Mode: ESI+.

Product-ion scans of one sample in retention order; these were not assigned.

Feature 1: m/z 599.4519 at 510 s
(89.0605 2%); (135.1215 4%); (146.1053 3%); (173.0956 3%); (217.1702 3%); (236.2379 3%); (245.2245 3%); (309.2881 5%); (357.1863 3%); (359.2040 3%); (408.3632 3%); (449.2207 2%); (451.2876 2%); (457.2631 3%); (517.9822 3%); (524.2401 2%); (524.8350 3%); (560.5153 3%); (581.9015 4%); (583.4587 3%); (597.4243 4%); (599.4505 100%)

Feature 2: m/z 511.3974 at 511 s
(132.0829 8%); (135.0779 7%); (156.0961 5%); (283.2578 4%); (345.1656 5%); (357.1998 3%); (398.3607 5%); (404.7846 4%); (452.0688 6%); (453.3686 4%); (482.8138 5%); (495.3249 3%); (508.3490 6%); (509.3515 9%); (511.4001 100%)

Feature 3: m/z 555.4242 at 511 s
(95.0867 5%); (107.0868 3%); (123.1154 8%); (127.0767 6%); (195.0604 4%); (197.1523 3%); (216.1962 3%); (219.0860 3%); (237.1193 3%); (249.1789 4%); (259.0835 3%); (273.1890 4%); (297.2666 4%); (307.2684 3%); (312.2776 4%); (332.2103 3%); (393.2043 5%); (411.3727 3%); (455.3247 3%); (495.0145 4%); (553.4031 4%); (555.4185 100%)

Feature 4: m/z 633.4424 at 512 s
(97.0993 40%); (141.0491 39%); (175.1430 39%); (209.0777 42%); (211.0888 63%); (213.1089 58%); (271.1605 51%); (329.2610 46%); (332.2773 54%); (333.0197 35%); (381.2308 33%); (397.3776 34%); (426.4308 43%); (445.3431 49%); (487.9862 35%); (591.4756 39%); (630.4047 57%); (630.9163 52%); (631.0736 71%); (631.3701 38%); (631.4229 100%); (631.4823 63%)

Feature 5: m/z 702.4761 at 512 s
(95.0845 14%); (97.1049 10%); (133.0933 19%); (215.1491 16%); (283.2590 10%); (309.2817 13%); (310.2825 11%); (326.2809 12%); (339.2514 10%); (406.3472 10%); (417.2227 14%); (617.4716 13%); (641.0646 10%); (698.9679 17%); (699.4445 85%); (699.5200 20%); (699.9015 13%); (699.9468 34%); (700.4474 100%); (700.5322 10%); (700.9492 32%); (702.4680 38%)

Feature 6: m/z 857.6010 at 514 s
(190.0971 14%); (215.1271 10%); (307.2563 11%); (309.2757 12%); (429.3714 10%); (707.0006 9%); (753.5518 10%); (754.0652 9%); (767.9615 14%); (771.5051 12%); (774.5140 15%); (775.5134 11%); (853.5485 39%); (854.0414 21%); (854.5330 37%); (854.6526 14%); (855.0427 35%); (855.2715 10%); (855.5624 41%); (855.6638 11%); (856.0508 31%); (857.6033 100%)

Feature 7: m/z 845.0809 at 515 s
(109.0662 10%); (215.1301 23%); (309.2839 24%); (311.2962 20%); (414.2209 10%); (445.2552 10%); (678.4523 10%); (699.4742 11%); (763.5080 10%); (841.0396 12%); (841.5084 18%); (841.5540 21%); (841.6354 12%); (842.0306 15%); (842.1055 11%); (842.5701 11%); (842.6166 24%); (843.0425 17%); (843.1827 16%); (843.4913 17%); (843.5686 55%); (845.0707 100%)

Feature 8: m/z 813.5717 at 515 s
(185.0779 12%); (231.1436 10%); (283.2687 10%); (309.2798 18%); (311.2949 13%); (375.1865 11%); (601.9347 10%); (731.4203 11%); (799.4525 12%); (809.5285 28%); (809.6014 14%); (809.9760 19%); (810.0337 23%); (810.5092 20%); (810.5427 19%); (810.5955 14%); (811.0207 11%); (811.5270 53%); (811.5847 35%); (811.8447 10%); (812.0249 36%); (813.5745 100%)

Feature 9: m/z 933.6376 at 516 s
(224.1672 8%); (227.1999 10%); (309.2785 11%); (323.2595 8%); (325.2741 9%); (471.2473 7%); (509.4292 9%); (670.9757 9%); (846.0973 8%); (847.0477 8%); (848.0386 8%); (849.0435 9%); (924.9828 8%); (929.6189 17%); (929.6712 19%); (930.5767 13%); (930.6311 20%); (930.7700 8%); (931.1067 10%); (931.6060 27%); (931.6808 20%); (933.6401 100%)

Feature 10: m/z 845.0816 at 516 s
(87.0455 5%); (89.0590 5%); (244.1608 5%); (307.2639 7%); (309.2776 13%); (310.2798 7%); (311.3009 10%); (487.3256 5%); (837.9177 5%); (840.5705 6%); (841.1754 6%); (841.5326 17%); (841.6138 11%); (841.6992 5%); (842.0359 8%); (842.1052 7%); (842.5464 9%); (842.5906 12%); (843.0344 6%); (843.2987 7%); (843.5454 24%); (845.0809 100%)

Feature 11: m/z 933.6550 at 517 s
(171.1443 11%); (193.0953 13%); (212.1208 12%); (259.1553 10%); (309.2786 12%); (311.2958 14%); (434.3438 12%); (456.8338 10%); (744.9244 12%); (845.0812 12%); (846.5424 12%); (848.5374 15%); (863.5447 10%); (906.5817 15%); (929.6033 19%); (929.7139 13%); (930.6002 21%); (930.6701 19%); (931.0988 14%); (931.6372 20%); (931.6841 20%); (933.6410 100%)

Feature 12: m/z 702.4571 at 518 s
(117.0909 32%); (171.1356 20%); (199.1474 22%); (209.0914 25%); (221.1353 21%); (241.1647 22%); (243.1583 20%); (284.7195 22%); (309.2794 61%); (310.2839 25%); (311.2986 22%); (417.2892 21%); (497.9028 37%); (611.5278 20%); (643.1019 22%); (692.4166 20%); (698.9523 23%); (699.4767 82%); (699.5319 34%); (699.9577 61%); (700.0883 20%); (700.4373 100%)
